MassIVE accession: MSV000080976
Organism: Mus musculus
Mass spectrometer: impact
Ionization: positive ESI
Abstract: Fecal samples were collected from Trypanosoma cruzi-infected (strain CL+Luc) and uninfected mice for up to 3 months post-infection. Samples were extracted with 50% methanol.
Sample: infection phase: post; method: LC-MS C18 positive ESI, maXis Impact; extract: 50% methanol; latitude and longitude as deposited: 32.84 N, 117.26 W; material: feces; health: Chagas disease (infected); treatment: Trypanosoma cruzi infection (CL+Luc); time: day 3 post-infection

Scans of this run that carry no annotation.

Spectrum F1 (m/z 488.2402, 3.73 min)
(488.2411,0.24); (341.1740,0.03); (296.1729,0.03); (295.1684,0.13); (263.1416,0.04); (251.1433,0.03); (228.0521,0.03); (214.1593,0.02); (213.1629,0.02); (201.1274,0.03); (200.1430,0.04); (199.1471,0.05); (197.1331,0.02); (185.1697,0.03); (171.1176,0.03); (170.1227,0.08); (167.0580,0.09); (166.0908,0.03); (166.0544,1.00); (159.0961,0.04); (148.0439,0.04); (147.1186,0.02); (143.1221,0.02); (138.0601,0.20); (136.0805,0.04); (130.0892,0.02); (126.0600,0.09); (122.0656,0.14); (120.0861,0.12); (116.0764,0.03); (110.0762,0.03); (108.0496,0.09); (102.0603,0.03); (86.1029,0.17); (84.0862,0.03); (70.0715,0.02)

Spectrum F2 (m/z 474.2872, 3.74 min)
(472.2836,0.06); (455.2558,0.02); (277.1943,0.02); (264.1455,0.03); (263.1421,0.28); (243.1380,0.02); (236.1325,0.05); (229.1571,0.02); (229.1212,0.03); (216.1467,0.02); (215.1427,0.28); (206.1215,0.10); (205.1379,0.02); (201.1274,0.03); (199.1837,0.02); (188.1507,0.07); (187.1484,1.00); (185.1702,0.02); (169.1369,0.02); (159.0979,0.02); (158.1032,0.02); (147.1200,0.02); (143.1227,0.04); (142.1276,0.04); (137.0646,0.02); (136.0803,0.02); (132.1079,0.02); (130.0551,0.02); (121.0891,0.02); (120.0857,0.45); (116.0757,0.29); (110.0764,0.02); (103.0595,0.02); (101.0765,0.03); (86.1025,0.11); (70.0715,0.03)

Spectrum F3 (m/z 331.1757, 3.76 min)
(331.1763,0.91); (300.0859,0.01); (289.0965,0.01); (288.0883,0.01); (286.0948,0.01); (269.1948,0.02); (262.0504,0.01); (261.1644,0.01); (260.1573,0.11); (259.1557,1.00); (259.0903,0.01); (242.0706,0.01); (226.0910,0.01); (211.1507,0.01); (201.1172,0.02); (197.0737,0.01); (185.0805,0.01); (183.1189,0.01); (159.0990,0.01); (149.0609,0.01); (148.0824,0.01); (146.0653,0.02); (144.0690,0.01); (136.0804,0.02); (130.0706,0.01); (123.0483,0.02); (121.1090,0.01); (120.0870,0.05); (119.0546,0.01); (110.0764,0.03); (107.0516,0.02); (86.1031,0.02); (84.0874,0.02); (70.0708,0.02)

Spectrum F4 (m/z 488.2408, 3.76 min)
(488.2413,0.29); (295.1685,0.11); (263.1427,0.08); (244.0973,0.09); (243.1376,0.23); (243.0918,0.45); (242.1546,0.08); (233.1313,0.08); (229.1582,0.11); (227.1792,0.10); (201.1278,0.15); (200.1448,0.09); (199.1843,0.24); (199.1493,0.09); (197.1317,0.22); (181.1028,0.10); (170.1219,0.12); (167.0582,0.12); (166.0916,0.07); (166.0547,1.00); (159.0968,0.22); (145.0678,0.07); (138.0598,0.20); (136.0806,0.14); (132.1073,0.12); (130.0918,0.08); (130.0685,0.08); (129.1070,0.07); (126.0602,0.14); (122.0656,0.13); (120.0856,0.39); (116.0754,0.09); (110.0762,0.12); (108.0503,0.10); (104.0581,0.07); (86.1023,0.46)

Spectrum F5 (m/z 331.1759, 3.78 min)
(331.1772,0.95); (315.1989,0.04); (287.2043,0.08); (273.1694,0.02); (269.1947,0.16); (261.1642,0.03); (260.1589,0.10); (259.2094,0.05); (259.1558,1.00); (257.1922,0.02); (251.1813,0.07); (241.2010,0.07); (223.1545,0.02); (217.1324,0.02); (213.1713,0.02); (211.1544,0.03); (209.1369,0.03); (201.1158,0.04); (187.1171,0.02); (185.1378,0.03); (183.1198,0.03); (171.1235,0.04); (159.1205,0.03); (157.1056,0.03); (155.0901,0.03); (145.1062,0.03); (143.0900,0.02); (137.1018,0.03); (133.1044,0.02); (131.0907,0.03); (120.0865,0.04); (110.0778,0.02); (109.1065,0.02); (107.0541,0.02); (93.0756,0.02); (86.1012,0.03)

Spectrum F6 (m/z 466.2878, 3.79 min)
(466.2859,0.14); (448.2820,0.14); (377.1418,0.47); (359.1325,0.28); (341.1201,0.17); (329.1865,0.16); (301.1924,0.13); (263.1429,0.20); (260.2009,0.17); (254.0756,0.12); (229.1588,0.16); (216.1023,0.28); (203.1250,0.54); (201.1280,0.23); (185.1712,0.17); (177.1065,0.16); (177.0572,0.12); (173.1334,0.39); (166.0910,0.14); (159.0973,0.31); (158.1044,0.45); (156.0812,0.35); (150.0647,0.17); (147.1174,0.18); (136.0807,0.35); (130.0908,0.13); (130.0725,0.18); (129.1072,0.26); (120.0863,1.00); (116.0766,0.13); (110.0765,0.35); (104.0578,0.14); (86.1023,0.70); (84.0872,0.13); (72.0881,0.16); (70.0723,0.18)

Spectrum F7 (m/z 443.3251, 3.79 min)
(317.1584,0.11); (299.1429,0.16); (294.2200,0.10); (277.1949,0.09); (249.1652,0.13); (245.1907,0.25); (231.1755,0.29); (229.1583,0.29); (223.1497,0.08); (213.1643,0.54); (211.1486,0.13); (206.1222,0.55); (204.1081,0.08); (201.1272,0.13); (199.1493,0.27); (197.1336,0.23); (187.1503,0.13); (186.1715,0.11); (185.1694,1.00); (183.1547,0.32); (173.1334,0.23); (171.1547,0.39); (169.1384,0.42); (166.0922,0.07); (159.0952,0.19); (147.1202,0.10); (147.0491,0.14); (137.0642,0.08); (136.0812,0.62); (132.1072,0.12); (132.0870,0.08); (120.0869,0.59); (110.0757,0.13); (86.1026,0.84); (72.0868,0.21); (70.0716,0.16)

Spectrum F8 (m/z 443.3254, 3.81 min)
(441.2490,0.12); (441.2113,0.11); (328.2260,0.14); (317.1552,0.12); (299.1435,0.17); (294.2199,0.14); (277.1952,0.14); (249.1642,0.13); (231.1754,0.29); (229.1579,0.35); (213.1638,0.51); (211.1475,0.23); (206.1223,0.64); (199.1852,0.11); (199.1487,0.18); (197.1338,0.31); (186.1737,0.12); (185.1694,1.00); (183.1534,0.32); (173.1342,0.24); (171.1530,0.33); (170.1414,0.11); (169.1388,0.42); (166.0906,0.16); (159.0972,0.19); (147.0485,0.17); (136.0809,0.93); (132.1073,0.13); (130.0715,0.10); (129.1083,0.14); (120.0867,0.61); (116.0751,0.11); (110.0768,0.21); (86.1028,0.98); (72.0871,0.46); (70.0725,0.29)

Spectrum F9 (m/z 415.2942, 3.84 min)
(413.2542,1.00); (395.2945,0.11); (395.2434,0.08); (377.2823,0.11); (318.1867,0.08); (301.1581,0.18); (259.1691,0.08); (258.0628,0.10); (256.1482,0.09); (245.1924,0.14); (199.1857,0.10); (188.0761,0.27); (171.1177,0.23); (170.0657,0.12); (159.0962,0.45); (157.1401,0.09); (156.0828,0.17); (147.1196,0.09); (144.1060,0.10); (144.0857,0.08); (143.1230,0.55); (141.1075,0.08); (136.0803,0.19); (132.1077,0.08); (132.0856,0.08); (130.0917,0.09); (130.0702,0.11); (127.0911,0.09); (120.0863,0.41); (116.0763,0.08); (110.0766,0.27); (107.0559,0.09); (86.1021,0.67); (84.0867,0.13); (72.0877,0.14); (70.0716,0.12)

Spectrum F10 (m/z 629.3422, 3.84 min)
(539.3575,0.35); (507.1703,0.16); (378.1326,0.28); (360.1086,0.19); (358.1640,0.12); (344.2397,0.22); (343.2375,0.72); (325.1888,0.11); (301.1919,0.12); (294.2191,0.12); (286.1431,0.12); (263.1428,0.09); (263.1073,0.25); (245.0809,0.19); (235.1113,0.30); (229.1584,0.13); (228.1380,0.13); (215.1435,0.14); (213.1642,0.11); (201.1261,0.15); (200.1452,0.13); (197.1331,0.42); (185.1706,0.16); (185.1331,0.10); (183.1538,0.09); (169.1378,0.35); (157.1386,0.10); (147.1181,0.20); (136.0809,0.19); (130.0908,0.11); (129.1072,0.10); (121.0898,0.12); (120.0858,1.00); (86.1021,0.35); (72.0872,0.11); (70.0719,0.11)

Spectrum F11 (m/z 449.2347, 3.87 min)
(449.2386,0.99); (378.2187,0.23); (377.2177,1.00); (338.2050,0.08); (303.1635,0.07); (279.1741,0.08); (272.1791,0.18); (263.1408,0.07); (260.1432,0.06); (255.1530,0.08); (215.1427,0.10); (201.1208,0.07); (197.1318,0.07); (187.0915,0.10); (180.1069,0.15); (175.0911,0.07); (174.1362,0.07); (173.1334,0.10); (171.1183,0.13); (170.0657,0.31); (166.0923,0.11); (159.0967,0.45); (157.1373,0.18); (156.0815,0.06); (146.0847,0.06); (144.0844,0.08); (143.1214,0.11); (136.0806,0.13); (132.0871,0.09); (130.0714,0.17); (129.1073,0.07); (120.0860,0.52); (110.0754,0.18); (87.1053,0.07); (86.1023,0.37); (70.0707,0.09)

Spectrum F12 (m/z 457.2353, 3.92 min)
(457.2373,0.06); (455.2628,0.05); (310.1845,0.10); (309.1837,0.44); (293.1593,0.04); (292.1584,0.19); (291.1737,0.11); (245.1872,0.04); (230.1629,0.06); (229.1582,0.52); (227.1798,0.09); (215.1432,0.07); (211.1470,0.06); (207.1249,0.10); (206.1218,1.00); (199.1851,0.19); (187.1485,0.08); (183.1542,0.24); (180.1052,0.09); (159.0970,0.04); (149.0654,0.06); (145.1091,0.06); (144.1073,0.18); (143.1228,0.17); (136.0805,0.05); (130.0920,0.06); (129.1061,0.04); (126.0964,0.30); (120.0864,0.16); (116.0746,0.09); (110.0769,0.11); (107.0550,0.19); (98.0654,0.05); (86.1025,0.24); (84.0869,0.05); (70.0713,0.08)

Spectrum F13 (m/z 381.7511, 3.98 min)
(380.2212,0.04); (379.1828,0.05); (338.2226,0.04); (288.2061,0.08); (271.1787,0.10); (231.1127,0.05); (227.1811,0.08); (227.0826,0.04); (221.1323,0.07); (215.1434,0.10); (200.1859,0.05); (199.1846,0.11); (197.1398,0.05); (187.1501,0.28); (187.1156,0.04); (186.0955,0.06); (177.1153,0.04); (177.0607,0.04); (176.1130,0.25); (175.1237,0.17); (159.0986,0.04); (158.0992,0.11); (156.1151,0.06); (133.1064,0.04); (132.0900,0.04); (130.0949,0.09); (130.0704,0.07); (123.0973,0.04); (121.0900,0.18); (120.0859,1.00); (116.0767,0.04); (110.0756,0.07); (103.0588,0.14); (86.1022,0.18); (84.0858,0.05); (70.0730,0.06)

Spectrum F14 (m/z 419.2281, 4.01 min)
(419.2284,0.93); (417.2801,0.01); (417.1981,0.01); (349.2119,0.02); (348.2093,0.18); (347.2068,1.00); (301.1598,0.01); (292.2314,0.01); (289.1642,0.02); (258.1705,0.02); (188.1118,0.02); (187.0907,0.03); (186.1319,0.01); (180.1040,0.01); (171.1191,0.01); (170.0641,0.01); (167.0786,0.02); (159.0957,0.05); (146.0662,0.02); (145.0772,0.01); (144.0860,0.01); (141.1063,0.01); (136.0819,0.02); (132.0849,0.02); (130.0686,0.01); (129.1079,0.01); (120.0863,0.06); (116.0750,0.01); (110.0757,0.02); (86.1031,0.04); (84.0866,0.01); (72.0870,0.01)

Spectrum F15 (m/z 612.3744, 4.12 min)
(536.2679,0.35); (534.2231,0.12); (518.2549,0.16); (500.2431,0.10); (478.2642,0.13); (467.2365,0.10); (466.2353,0.15); (454.3033,0.12); (454.2302,0.11); (431.2592,0.15); (411.2520,0.24); (393.2430,0.25); (355.2387,0.22); (341.2195,0.14); (340.1908,0.25); (333.0643,0.14); (327.2426,0.28); (318.1812,0.28); (301.1545,0.13); (284.2018,0.11); (272.1601,0.09); (270.1844,0.34); (242.1542,0.69); (229.1579,0.12); (227.1073,0.35); (215.1442,0.11); (213.1646,0.10); (199.1120,0.14); (185.1329,0.46); (171.1186,0.20); (157.1383,1.00); (148.0074,0.11); (143.1226,0.12); (136.0816,0.10); (86.1028,0.41); (70.0715,0.10)

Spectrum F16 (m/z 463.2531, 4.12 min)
(463.2538,1.00); (461.2979,0.04); (461.2561,0.04); (420.2875,0.03); (392.2358,0.22); (391.2330,0.94); (352.1731,0.02); (344.1757,0.16); (343.1669,0.04); (333.1910,0.03); (285.1601,0.02); (233.1681,0.06); (205.1036,0.04); (192.1070,0.09); (191.1199,0.02); (188.0774,0.06); (185.1344,0.04); (180.1046,0.03); (159.0953,0.03); (157.1390,0.03); (156.0809,0.26); (150.0615,0.09); (147.1155,0.02); (143.1240,0.03); (136.0794,0.03); (133.0348,0.04); (129.1067,0.03); (120.0867,0.19); (116.0765,0.03); (111.0815,0.02); (110.0758,0.19); (109.1051,0.03); (104.0573,0.04); (102.0585,0.03); (86.1024,0.13); (70.0708,0.03)

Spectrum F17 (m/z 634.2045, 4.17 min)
(555.2505,0.02); (554.2457,0.07); (552.2296,0.02); (540.2385,0.02); (539.2381,0.03); (538.2355,0.09); (537.2401,0.37); (537.1716,0.01); (536.2374,1.00); (535.2241,0.04); (534.2220,0.12); (522.2468,0.03); (520.2674,0.02); (520.2375,0.01); (519.2318,0.01); (518.2292,0.04); (500.2181,0.02); (263.1410,0.01); (159.0959,0.01); (120.0857,0.02); (86.1019,0.02)

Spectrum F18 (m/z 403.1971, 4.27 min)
(403.1970,0.82); (401.2883,0.01); (401.1676,0.02); (386.2082,0.02); (383.3304,0.01); (365.3210,0.03); (357.1612,0.03); (348.2956,0.02); (346.1987,0.02); (345.1921,0.13); (333.1756,0.03); (332.1791,0.17); (331.1766,1.00); (313.1323,0.02); (274.1747,0.02); (273.1699,0.14); (213.1617,0.03); (187.0888,0.02); (183.1211,0.01); (175.1238,0.01); (161.1359,0.02); (147.1188,0.02); (139.0999,0.01); (136.0831,0.01); (133.1070,0.02); (131.0893,0.01); (130.0709,0.02); (123.0866,0.02); (121.1061,0.02); (120.0862,0.05); (116.0761,0.02); (107.0907,0.02); (95.0925,0.02); (86.1016,0.03); (72.0865,0.01); (70.0724,0.02)

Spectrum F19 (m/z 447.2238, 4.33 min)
(447.2229,1.00); (445.2668,0.05); (444.2482,0.03); (429.1842,0.03); (404.1458,0.04); (389.2201,0.04); (387.2067,0.04); (387.0764,0.04); (376.2064,0.13); (375.2030,0.98); (369.0692,0.03); (367.1932,0.03); (324.1482,0.07); (317.1990,0.07); (317.1612,0.03); (294.2467,0.03); (267.1715,0.04); (250.1514,0.04); (179.0609,0.04); (159.0974,0.06); (157.1088,0.04); (156.0845,0.05); (154.1242,0.04); (145.0380,0.05); (144.1440,0.09); (137.0658,0.06); (136.0815,0.03); (133.1066,0.04); (133.0358,0.03); (120.0856,0.14); (116.0744,0.04); (110.0753,0.15); (105.0732,0.04); (95.0922,0.04); (86.1032,0.06); (70.0717,0.04)

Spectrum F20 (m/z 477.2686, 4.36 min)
(477.2695,1.00); (475.2449,0.02); (474.2728,0.01); (451.1654,0.02); (435.1772,0.01); (433.1563,0.02); (419.2610,0.02); (407.2545,0.02); (406.2530,0.17); (405.2487,0.69); (370.1986,0.01); (369.1989,0.05); (354.1865,0.01); (352.1901,0.02); (351.1878,0.08); (347.2063,0.02); (343.1657,0.01); (333.1781,0.02); (287.1244,0.01); (272.1289,0.01); (247.0894,0.02); (227.1423,0.01); (225.1649,0.02); (213.1669,0.01); (211.0688,0.01); (187.1496,0.02); (180.1064,0.01); (169.1374,0.01); (149.1369,0.01); (130.0540,0.01); (126.0271,0.01); (120.0858,0.04); (116.0774,0.01); (110.0758,0.01); (86.1019,0.03); (84.0874,0.01)

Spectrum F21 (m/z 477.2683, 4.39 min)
(477.2691,1.00); (475.2698,0.03); (475.2293,0.02); (451.1693,0.03); (435.1757,0.02); (433.1589,0.02); (407.2515,0.03); (406.2519,0.16); (405.2485,0.79); (405.1637,0.02); (369.1999,0.05); (352.1933,0.04); (351.1837,0.06); (347.2045,0.03); (337.2589,0.02); (334.1790,0.02); (333.1773,0.03); (299.1185,0.02); (271.1246,0.02); (253.1595,0.02); (247.0883,0.03); (229.0802,0.02); (187.1494,0.02); (170.0681,0.02); (159.1212,0.02); (156.0825,0.03); (147.1183,0.02); (145.1077,0.02); (137.0653,0.02); (135.0855,0.02); (126.0247,0.02); (120.0867,0.03); (116.0734,0.02); (110.0751,0.04); (86.1012,0.03); (70.0734,0.03)

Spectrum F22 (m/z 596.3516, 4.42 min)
(596.3510,0.03); (594.3372,0.16); (593.3336,0.30); (471.2690,0.04); (470.2658,0.17); (469.2567,0.18); (468.2507,0.20); (463.2730,0.04); (462.2691,0.11); (442.2728,0.01); (346.1812,0.05); (345.1784,0.35); (344.1750,1.00); (343.1681,0.49); (338.2592,0.02); (337.2550,0.05); (325.1574,0.01); (319.2448,0.02); (285.1634,0.02); (271.1479,0.01); (227.1469,0.01); (208.0675,0.01); (126.0273,0.02)

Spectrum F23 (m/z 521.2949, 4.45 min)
(521.2943,1.00); (519.3792,0.03); (519.3331,0.04); (519.2930,0.05); (519.2618,0.03); (519.2180,0.01); (518.2766,0.01); (501.2630,0.02); (451.2791,0.02); (450.2780,0.13); (449.2740,0.54); (443.2388,0.01); (396.2751,0.02); (379.2231,0.01); (378.1580,0.01); (343.1691,0.02); (311.2284,0.01); (293.2166,0.01); (263.1426,0.01); (235.1724,0.01); (233.1689,0.02); (227.1836,0.02); (187.1137,0.02); (166.0925,0.01); (159.1220,0.01); (159.0981,0.01); (156.0842,0.01); (148.0069,0.02); (147.1218,0.01); (145.1051,0.01); (120.0861,0.05); (116.0757,0.02); (110.0751,0.02); (109.0715,0.01); (86.1029,0.05); (84.0855,0.01)

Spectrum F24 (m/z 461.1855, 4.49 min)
(461.1864,1.00); (459.2844,0.08); (459.2409,0.05); (452.6833,0.04); (393.6581,0.06); (393.1610,0.06); (392.1530,0.03); (384.6534,0.04); (384.1552,0.11); (373.1494,0.09); (372.1509,0.11); (371.1541,0.03); (364.1458,0.13); (350.1419,0.04); (336.1144,0.03); (333.1136,0.03); (328.1053,0.05); (323.1175,0.07); (316.1060,0.05); (315.1194,0.03); (314.1049,0.04); (304.1947,0.12); (286.1847,0.04); (275.0983,0.04); (265.0893,0.05); (250.1483,0.03); (228.0519,0.10); (179.0767,0.03); (137.0654,0.15); (136.0718,0.05); (130.0904,0.04); (130.0699,0.05); (130.0531,0.03); (120.0881,0.05); (116.0762,0.05); (86.1031,0.05)

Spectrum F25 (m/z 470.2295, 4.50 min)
(470.2260,0.02); (468.3093,0.18); (467.2696,0.03); (423.2977,0.02); (422.3027,0.03); (369.1946,0.04); (367.1817,0.04); (353.1957,0.02); (351.1872,0.06); (349.1702,0.03); (347.1464,0.03); (346.1502,0.24); (345.1478,1.00); (333.1754,0.03); (327.1440,0.02); (317.1494,0.02); (309.2000,0.02); (263.1405,0.02); (262.1307,0.04); (261.1281,0.16); (259.1463,0.03); (259.1104,0.07); (247.0839,0.03); (228.0538,0.03); (192.0703,0.02); (180.1063,0.04); (177.0612,0.02); (156.0824,0.12); (147.1209,0.02); (137.0650,0.03); (130.0712,0.03); (120.0854,0.04); (116.0748,0.02); (110.0778,0.09); (109.1071,0.02); (86.1026,0.03)

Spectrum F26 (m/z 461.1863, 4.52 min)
(461.1865,1.00); (459.2844,0.13); (459.2356,0.15); (442.1936,0.06); (418.2771,0.08); (393.1618,0.07); (392.1449,0.08); (384.1561,0.12); (373.1504,0.13); (372.6506,0.25); (372.1574,0.07); (364.1381,0.12); (343.1643,0.06); (323.0915,0.09); (304.1973,0.12); (253.1984,0.07); (228.0511,0.14); (218.1229,0.06); (209.1326,0.06); (180.1067,0.06); (171.1188,0.05); (166.0906,0.07); (152.0609,0.06); (151.0809,0.06); (149.1389,0.07); (137.0641,0.16); (136.0665,0.06); (133.1065,0.06); (126.0273,0.07); (121.1092,0.05); (120.0863,0.18); (119.0916,0.07); (110.0778,0.08); (107.0558,0.06); (103.0606,0.05); (86.1029,0.11)

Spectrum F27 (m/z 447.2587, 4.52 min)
(447.2592,0.93); (445.2627,0.03); (406.3110,0.03); (404.2982,0.03); (377.2423,0.03); (376.2412,0.22); (375.2383,1.00); (369.1987,0.02); (351.1897,0.04); (333.1772,0.02); (317.1982,0.02); (293.2181,0.04); (287.1667,0.02); (279.2362,0.03); (253.1969,0.07); (223.1373,0.04); (177.1345,0.02); (163.1149,0.02); (161.1356,0.02); (159.1205,0.04); (156.0824,0.04); (147.1217,0.02); (145.1058,0.02); (140.1123,0.09); (137.0658,0.04); (136.0675,0.04); (134.0318,0.06); (133.1057,0.02); (130.0897,0.02); (124.0810,0.10); (121.1055,0.02); (120.0869,0.03); (110.0763,0.08); (109.1078,0.02); (95.0904,0.02); (86.1021,0.03)

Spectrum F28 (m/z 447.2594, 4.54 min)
(447.2588,0.90); (445.2577,0.02); (406.3081,0.01); (377.2426,0.03); (376.2416,0.21); (375.2380,1.00); (369.1978,0.01); (351.1845,0.01); (317.1983,0.02); (279.2360,0.01); (253.1975,0.02); (247.0877,0.01); (223.1383,0.02); (173.1400,0.01); (163.1180,0.01); (159.1218,0.01); (156.0813,0.03); (151.1179,0.01); (147.1229,0.01); (145.1074,0.02); (140.1120,0.06); (137.0641,0.01); (136.0675,0.02); (134.0331,0.03); (133.1041,0.01); (133.0357,0.01); (130.0914,0.01); (124.0813,0.07); (120.0861,0.02); (110.0772,0.03); (107.0908,0.01); (95.0924,0.01); (95.0656,0.01); (81.0764,0.02)

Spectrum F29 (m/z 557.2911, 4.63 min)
(557.2897,1.00); (555.2557,0.14); (554.2475,0.26); (536.2329,0.04); (500.2214,0.03); (499.2200,0.11); (498.2162,0.26); (457.3322,0.03); (433.2796,0.04); (432.2802,0.13); (431.2926,0.04); (429.2146,0.03); (428.2103,0.12); (397.1900,0.04); (396.1855,0.18); (374.2054,0.06); (373.2025,0.25); (372.2162,0.06); (305.1896,0.06); (289.1956,0.04); (288.1950,0.18); (271.1720,0.03); (267.1776,0.05); (250.1469,0.04); (192.1067,0.13); (177.0587,0.03); (150.0055,0.05); (149.0105,0.03); (148.0089,0.86); (144.1073,0.12); (144.0818,0.03); (137.0645,0.04); (133.0907,0.04); (126.0272,0.05); (116.0773,0.03); (85.0360,0.04)

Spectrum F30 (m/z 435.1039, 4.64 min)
(435.1044,0.17); (433.2430,0.15); (433.1900,0.06); (432.2408,0.06); (417.0902,0.05); (369.2013,0.05); (361.2202,0.05); (351.1866,0.08); (293.2183,0.05); (255.2118,0.06); (244.0425,0.05); (239.1828,0.05); (231.0541,0.05); (230.0619,0.24); (229.0592,1.00); (228.0523,1.00); (216.1113,0.14); (197.1379,0.04); (170.1042,0.07); (166.0932,0.07); (161.1369,0.05); (159.1187,0.06); (157.1079,0.06); (156.0820,0.04); (145.1059,0.05); (137.0632,0.05); (135.1201,0.07); (133.1058,0.06); (124.0452,0.10); (120.0868,0.04); (120.0698,0.04); (119.0912,0.06); (110.0769,0.06); (109.1088,0.06); (107.0917,0.08); (95.0893,0.04)

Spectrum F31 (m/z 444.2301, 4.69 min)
(442.2795,0.05); (442.2405,0.07); (441.2925,0.05); (441.2187,0.06); (426.2550,0.05); (398.1957,0.06); (375.2380,0.22); (351.0883,0.29); (346.0132,0.05); (324.0989,0.06); (323.0922,0.09); (293.2138,0.05); (285.1165,0.05); (267.1722,0.16); (253.1971,0.07); (251.1546,0.07); (250.1484,0.29); (243.2153,0.27); (206.1198,0.09); (197.1387,0.05); (179.0749,0.07); (177.0605,0.17); (176.0525,0.08); (173.1358,0.05); (161.1377,0.10); (151.1166,0.08); (149.1378,0.05); (148.0095,0.06); (145.1063,0.06); (145.0316,0.08); (139.1187,0.05); (138.0976,0.06); (138.0684,0.11); (137.0656,1.00); (135.1220,0.08); (121.1069,0.08)

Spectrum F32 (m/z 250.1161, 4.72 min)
(250.1153,0.04); (247.0922,0.04); (228.0519,0.05); (194.0529,0.09); (183.0546,0.06); (182.0539,1.00); (181.9764,0.03); (167.0297,0.06); (165.0284,0.19); (152.0625,0.07); (135.0539,0.04); (134.0523,0.39); (93.0756,0.07)

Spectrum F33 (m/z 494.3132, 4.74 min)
(492.2874,0.12); (491.3329,0.12); (491.2829,0.26); (430.2984,0.10); (419.2660,0.27); (412.2880,0.19); (395.2627,0.12); (377.2177,0.11); (376.2148,0.31); (367.1321,0.10); (349.1699,0.19); (331.2134,0.20); (331.0871,0.13); (330.2085,0.68); (313.1852,0.40); (312.1992,1.00); (304.1921,0.18); (288.1702,0.11); (287.1689,0.53); (258.1891,0.33); (245.1576,0.37); (204.0703,0.10); (203.0742,0.11); (186.1538,0.12); (182.0849,0.10); (180.1080,0.12); (177.0604,0.10); (174.0965,0.16); (171.0842,0.11); (161.0639,0.16); (159.0837,0.14); (157.0687,0.14); (151.1177,0.13); (136.0817,0.23); (134.0647,0.16); (120.0857,0.10)

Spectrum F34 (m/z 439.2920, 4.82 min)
(439.2902,0.32); (437.2949,0.06); (437.2521,0.09); (437.1565,0.05); (380.2153,0.07); (379.2138,0.11); (351.0857,0.05); (315.1969,0.04); (308.0671,0.07); (278.1868,0.17); (277.1839,0.66); (267.1745,0.05); (249.1874,0.14); (231.1142,0.06); (199.1140,0.04); (177.0616,0.05); (175.1416,0.04); (163.0805,0.10); (159.1241,0.05); (157.1039,0.04); (149.0669,0.04); (147.1183,0.04); (144.1067,0.10); (138.0683,0.04); (137.0655,0.29); (135.1234,0.04); (133.1056,0.05); (132.0800,0.06); (131.0750,1.00); (124.0519,0.08); (123.0490,0.72); (117.0982,0.04); (109.1067,0.05); (103.0811,0.20); (85.0705,0.05); (85.0343,0.46)

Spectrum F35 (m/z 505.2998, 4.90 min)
(505.3008,1.00); (503.3041,0.03); (502.2961,0.01); (447.2903,0.01); (435.2896,0.01); (434.2827,0.17); (433.2797,0.63); (385.2250,0.01); (375.2381,0.01); (373.2812,0.01); (371.2172,0.01); (356.2682,0.01); (355.2654,0.03); (351.1826,0.01); (337.1758,0.01); (255.1767,0.01); (175.1548,0.01); (171.1219,0.01); (159.1232,0.01); (145.1055,0.01); (137.1049,0.01); (135.1230,0.01); (135.0856,0.01); (130.0720,0.01); (120.0853,0.01); (107.0913,0.01); (105.0752,0.01)

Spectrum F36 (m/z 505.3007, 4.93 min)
(505.3002,1.00); (503.3022,0.05); (503.2512,0.01); (503.2022,0.01); (502.3775,0.01); (502.2953,0.02); (487.2733,0.01); (486.2877,0.01); (485.2632,0.01); (448.2984,0.02); (447.2934,0.06); (435.2834,0.02); (434.2822,0.12); (433.2790,0.35); (387.2141,0.01); (373.2698,0.01); (371.2203,0.01); (369.1972,0.01); (355.2666,0.03); (333.1768,0.01); (227.1421,0.01); (185.1343,0.01); (175.1545,0.01); (161.1330,0.01); (159.1212,0.02); (159.0895,0.01); (157.1044,0.01); (147.1209,0.02); (145.1057,0.01); (137.0649,0.01); (133.1069,0.02); (133.0686,0.01); (121.0702,0.01); (120.0847,0.01); (107.0895,0.01); (84.0847,0.01)

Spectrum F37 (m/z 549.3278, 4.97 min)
(549.3272,1.00); (547.3602,0.22); (547.3289,0.26); (546.3457,0.04); (546.3126,0.05); (529.3404,0.02); (495.2209,0.01); (491.3159,0.02); (479.3082,0.02); (478.3087,0.07); (477.3088,0.34); (465.2585,0.01); (465.2225,0.02); (464.2182,0.01); (463.3077,0.01); (463.2147,0.03); (455.3152,0.04); (453.2924,0.01); (446.2041,0.01); (445.2068,0.04); (428.1975,0.02); (427.1944,0.03); (409.1905,0.01); (407.1665,0.01); (399.3299,0.01); (381.3174,0.02); (355.2647,0.02); (213.1688,0.01); (201.1283,0.01); (177.0616,0.01); (173.1361,0.02); (159.1221,0.02); (129.1111,0.02); (120.0861,0.02); (116.0752,0.01); (105.0767,0.01)

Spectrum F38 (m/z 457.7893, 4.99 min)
(456.2451,0.04); (455.2950,0.03); (455.2581,0.05); (449.2762,0.04); (447.2422,0.10); (445.2012,0.04); (431.2665,0.08); (429.2284,0.05); (427.1873,0.03); (413.2574,0.04); (409.1797,0.04); (402.2742,0.02); (390.2580,0.10); (389.2541,1.00); (387.2383,0.06); (371.2080,0.02); (356.2708,0.06); (355.2660,0.12); (353.2011,0.03); (351.1838,0.03); (241.2050,0.02); (213.1680,0.03); (180.1089,0.03); (177.1316,0.02); (173.1354,0.03); (161.1395,0.03); (159.1212,0.09); (149.1385,0.03); (147.1198,0.07); (145.1041,0.03); (135.1214,0.04); (133.1045,0.03); (131.0764,0.04); (107.0904,0.03); (95.0909,0.05); (79.0603,0.03)

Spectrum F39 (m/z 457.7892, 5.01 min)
(456.2423,0.04); (455.2301,0.07); (448.2559,0.07); (447.2437,0.17); (445.2055,0.05); (437.2989,0.03); (431.2653,0.11); (429.2334,0.06); (427.1923,0.04); (411.2217,0.04); (390.2568,0.12); (389.2542,1.00); (387.2397,0.04); (355.2658,0.24); (351.1947,0.05); (345.1930,0.04); (337.2546,0.06); (213.1680,0.04); (199.1531,0.08); (195.1389,0.04); (181.1258,0.05); (175.1526,0.04); (173.1370,0.04); (161.1391,0.07); (159.1208,0.14); (157.1047,0.04); (149.1012,0.04); (147.1213,0.04); (135.1196,0.05); (131.0751,0.05); (121.1076,0.05); (119.0908,0.03); (109.1053,0.07); (105.0754,0.04); (93.0757,0.04); (84.0871,0.03)

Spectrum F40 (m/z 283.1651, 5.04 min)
(271.1239,0.11); (269.1967,0.09); (269.1114,0.14); (251.1011,0.12); (233.1358,0.24); (224.1285,1.00); (218.1297,0.11); (215.1234,0.77); (206.1183,0.61); (203.1059,0.11); (200.1172,0.24); (199.1523,0.09); (197.1128,0.13); (196.1004,0.13); (191.1101,0.15); (190.0986,0.11); (187.1112,0.18); (185.0516,0.09); (181.0934,0.10); (173.1369,0.08); (171.1236,0.11); (163.0777,0.10); (161.1389,0.09); (159.1218,0.26); (157.1067,0.11); (145.1055,0.18); (133.1055,0.13); (131.0925,0.11); (121.1056,0.10); (119.0906,0.16); (109.1060,0.09); (107.0902,0.14); (105.0750,0.14); (95.0911,0.20); (93.0753,0.09); (81.0765,0.09)
